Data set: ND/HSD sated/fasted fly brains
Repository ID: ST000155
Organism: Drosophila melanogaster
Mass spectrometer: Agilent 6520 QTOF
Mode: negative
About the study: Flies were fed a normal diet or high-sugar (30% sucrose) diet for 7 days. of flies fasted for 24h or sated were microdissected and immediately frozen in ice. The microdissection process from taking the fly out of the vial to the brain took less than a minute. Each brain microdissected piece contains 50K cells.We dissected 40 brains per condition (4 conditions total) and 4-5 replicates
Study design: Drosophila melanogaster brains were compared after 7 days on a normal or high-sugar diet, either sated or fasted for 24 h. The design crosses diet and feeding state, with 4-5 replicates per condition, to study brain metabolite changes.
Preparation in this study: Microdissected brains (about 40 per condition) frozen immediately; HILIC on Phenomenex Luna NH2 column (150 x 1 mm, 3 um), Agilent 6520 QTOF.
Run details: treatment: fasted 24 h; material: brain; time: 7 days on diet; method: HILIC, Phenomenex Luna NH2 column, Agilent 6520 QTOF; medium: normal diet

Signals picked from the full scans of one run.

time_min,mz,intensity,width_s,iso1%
0.28,1040.038,4.2e4,4,27
0.83,1040.040,8.6e4,4,26
0.83,119.036,4.1e4,4,8
0.83,982.994,1.5e4,4,20
0.83,691.975,3.8e3,5,-
0.83,210.924,2.8e3,60,-
1.46,1040.040,4.5e4,4,27
1.46,982.995,1.5e4,4,-
1.46,248.972,3.0e3,20,-
1.63,623.572,5.2e3,10,-
1.64,697.295,1.8e4,11,41
1.64,624.562,7.8e3,9,42
1.64,596.531,3.9e3,10,46
1.64,595.540,3.0e3,10,-
1.64,651.604,2.8e3,9,-
1.64,447.132,2.8e3,10,24
1.66,423.326,2.9e3,8,36
1.68,564.538,1.5e4,7,37
1.68,536.507,6.8e3,8,39
1.68,563.550,6.4e3,7,-
1.68,564.344,4.7e3,11,43
1.68,580.338,3.3e3,8,-
1.68,591.581,2.9e3,8,-
1.69,336.326,1.3e4,7,26
1.69,282.277,1.2e4,8,-
1.69,205.159,5.4e3,8,13
1.69,535.519,4.8e3,7,-
1.69,283.274,3.6e3,8,-
1.69,366.337,3.2e3,6,29
1.71,280.264,2.1e5,8,20
1.71,600.515,1.6e4,8,51
1.71,572.483,9.2e3,7,51
1.71,599.527,7.2e3,9,-
1.71,300.270,6.4e3,8,24
1.71,627.557,3.7e3,14,65
1.71,426.357,3.6e3,10,33
1.73,186.113,8.7e3,9,11
1.73,671.266,7.0e3,8,40
1.73,571.493,4.8e3,8,-
1.73,413.290,3.9e3,8,24
1.73,254.249,2.8e3,8,-
1.76,842.582,3.2e4,12,49
1.76,844.593,2.6e4,29,47
1.76,356.280,1.3e4,6,25
1.76,341.247,4.7e3,39,27
1.76,377.221,3.9e3,5,-
1.76,332.234,2.8e3,5,-
1.78,816.571,3.6e4,12,48
1.78,840.573,2.0e4,7,50
1.78,790.555,1.1e4,10,46
1.78,814.558,1.0e4,9,44
1.78,354.264,1.0e4,6,25
1.78,838.558,3.3e3,11,61
1.78,788.543,3.0e3,34,54
1.81,578.343,2.9e3,7,-
1.83,1040.039,3.3e4,4,27
1.83,580.338,4.6e3,25,38
1.83,794.554,3.8e3,28,41
1.83,793.556,3.4e3,26,-
1.88,695.311,3.8e4,17,39
1.88,742.538,3.3e4,9,49
1.88,740.522,3.1e4,7,42
1.88,726.543,2.8e4,8,49
1.88,728.558,2.7e4,11,44
1.88,714.507,1.7e4,7,46
1.88,738.506,1.6e4,7,50
1.88,716.522,1.3e4,9,48
1.88,687.543,8.5e3,11,48
1.88,712.491,8.5e3,7,49
1.88,659.509,5.4e3,10,36
1.88,821.579,5.4e3,32,51
1.88,736.491,3.6e3,7,66
1.88,341.251,2.9e3,7,-
1.93,624.560,7.1e3,27,42
1.93,564.343,3.8e3,23,50
1.94,596.529,3.0e3,28,-
1.98,563.550,4.8e3,23,-
1.98,623.571,4.2e3,24,-
1.98,340.284,4.0e3,29,-
1.98,591.581,3.0e3,22,-
2.01,564.538,1.1e4,25,-
2.03,536.508,4.7e3,27,-
2.04,535.518,2.7e3,27,-
2.06,565.540,4.1e3,24,54
2.08,313.080,2.9e3,30,-
2.11,629.555,3.9e3,28,-
2.13,255.239,3.1e3,21,24
2.14,600.515,2.5e4,28,50
2.14,599.526,1.1e4,29,-
2.14,186.113,8.6e3,30,-
2.14,627.556,8.2e3,27,-
2.14,571.494,5.9e3,30,-
2.14,223.028,4.4e3,32,-
2.14,239.060,4.1e3,33,-
2.14,372.276,3.9e3,36,38
2.14,337.329,3.8e3,27,26
2.14,116.962,2.9e3,35,-
2.16,572.483,1.1e4,29,54
2.16,205.159,9.6e3,29,-
2.16,157.123,7.5e3,46,14
